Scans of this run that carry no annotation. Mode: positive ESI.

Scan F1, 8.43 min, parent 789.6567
m_z=184.073 | I=8
m_z=465.320 | I=4
m_z=465.352 | I=4
m_z=467.372 | I=55
m_z=493.388 | I=81
m_z=495.439 | I=8
m_z=505.388 | I=4
m_z=533.418 | I=7
m_z=561.452 | I=5
m_z=577.517 | I=51
m_z=589.483 | I=6
m_z=605.551 | I=14
m_z=766.654 | I=100
m_z=771.639 | I=5

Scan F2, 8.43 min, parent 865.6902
m_z=503.371 | I=12
m_z=505.386 | I=15
m_z=507.401 | I=6
m_z=531.400 | I=2
m_z=577.520 | I=2
m_z=585.450 | I=3
m_z=603.532 | I=5
m_z=611.467 | I=2
m_z=766.658 | I=4
m_z=787.640 | I=6
m_z=789.622 | I=5
m_z=804.666 | I=29
m_z=847.675 | I=9
m_z=865.695 | I=100

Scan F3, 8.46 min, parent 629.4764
m_z=252.269 | I=1
m_z=264.268 | I=11
m_z=275.201 | I=1
m_z=282.278 | I=1
m_z=293.210 | I=14
m_z=356.292 | I=1
m_z=586.591 | I=2
m_z=604.600 | I=22
m_z=605.546 | I=5
m_z=611.462 | I=1
m_z=613.479 | I=22
m_z=622.474 | I=2
m_z=622.609 | I=3
m_z=629.476 | I=100

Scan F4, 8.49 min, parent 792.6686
m_z=265.253 | I=1
m_z=489.358 | I=3
m_z=491.372 | I=19
m_z=493.388 | I=41
m_z=495.403 | I=12
m_z=519.401 | I=11
m_z=577.518 | I=4
m_z=601.519 | I=1
m_z=603.533 | I=25
m_z=631.562 | I=2
m_z=706.597 | I=2
m_z=771.614 | I=35
m_z=775.642 | I=5
m_z=792.669 | I=100

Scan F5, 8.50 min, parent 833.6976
m_z=59.064 | I=3
m_z=184.073 | I=24
m_z=293.210 | I=2
m_z=523.470 | I=4
m_z=577.444 | I=10
m_z=605.476 | I=9
m_z=792.668 | I=3
m_z=811.693 | I=3
m_z=829.622 | I=7
m_z=829.714 | I=100
m_z=833.690 | I=87

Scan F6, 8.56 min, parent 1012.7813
m_z=599.502 | I=1
m_z=601.517 | I=5
m_z=602.521 | I=1
m_z=603.532 | I=15
m_z=627.530 | I=2
m_z=677.477 | I=1
m_z=679.492 | I=1
m_z=681.508 | I=1
m_z=889.728 | I=1
m_z=943.736 | I=3
m_z=961.747 | I=2
m_z=971.783 | I=11
m_z=977.746 | I=1
m_z=1012.780 | I=100

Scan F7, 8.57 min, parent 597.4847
m_z=135.114 | I=1
m_z=145.098 | I=2
m_z=149.135 | I=1
m_z=261.220 | I=1
m_z=263.234 | I=2
m_z=265.255 | I=2
m_z=317.250 | I=3
m_z=408.059 | I=1
m_z=409.250 | I=4
m_z=409.290 | I=3
m_z=409.330 | I=51
m_z=409.381 | I=2
m_z=541.464 | I=2
m_z=597.484 | I=100

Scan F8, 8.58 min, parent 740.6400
m_z=439.340 | I=8
m_z=467.373 | I=11
m_z=579.532 | I=8
m_z=597.486 | I=4
m_z=601.521 | I=2
m_z=603.461 | I=11
m_z=603.530 | I=34
m_z=711.552 | I=100
m_z=740.639 | I=32

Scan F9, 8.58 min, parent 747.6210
m_z=59.063 | I=13
m_z=439.303 | I=2
m_z=439.342 | I=10
m_z=467.372 | I=16
m_z=491.371 | I=9
m_z=551.499 | I=4
m_z=579.533 | I=14
m_z=597.488 | I=5
m_z=603.462 | I=7
m_z=603.530 | I=27
m_z=711.552 | I=84
m_z=740.519 | I=3
m_z=740.635 | I=44
m_z=747.617 | I=100

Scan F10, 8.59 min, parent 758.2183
m_z=184.072 | I=17
m_z=409.326 | I=5
m_z=435.353 | I=5
m_z=457.329 | I=4
m_z=491.375 | I=5
m_z=603.531 | I=5
m_z=711.554 | I=27
m_z=740.594 | I=6
m_z=740.632 | I=10
m_z=747.560 | I=6
m_z=747.613 | I=62
m_z=756.546 | I=13
m_z=756.611 | I=100
m_z=758.219 | I=23

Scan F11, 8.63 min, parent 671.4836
m_z=369.300 | I=25
m_z=381.301 | I=8
m_z=383.315 | I=7
m_z=395.314 | I=34
m_z=397.333 | I=5
m_z=409.330 | I=14
m_z=547.473 | I=6
m_z=563.500 | I=28
m_z=577.515 | I=23
m_z=650.642 | I=14
m_z=653.474 | I=4
m_z=668.579 | I=100
m_z=668.651 | I=21
m_z=671.487 | I=80

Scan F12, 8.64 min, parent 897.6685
m_z=277.216 | I=10
m_z=506.392 | I=12
m_z=551.502 | I=40
m_z=552.506 | I=66
m_z=589.481 | I=50
m_z=590.484 | I=100
m_z=605.475 | I=9
m_z=606.480 | I=18
m_z=615.495 | I=15
m_z=721.597 | I=15
m_z=722.600 | I=55
m_z=846.725 | I=49
m_z=865.706 | I=9
m_z=879.734 | I=12

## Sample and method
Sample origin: Rattus norvegicus
Preparation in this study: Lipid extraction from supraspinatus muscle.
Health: rotator cuff tear
Time: 60 days after surgery
Setting: left shoulder
Material: supraspinatus muscle
Project: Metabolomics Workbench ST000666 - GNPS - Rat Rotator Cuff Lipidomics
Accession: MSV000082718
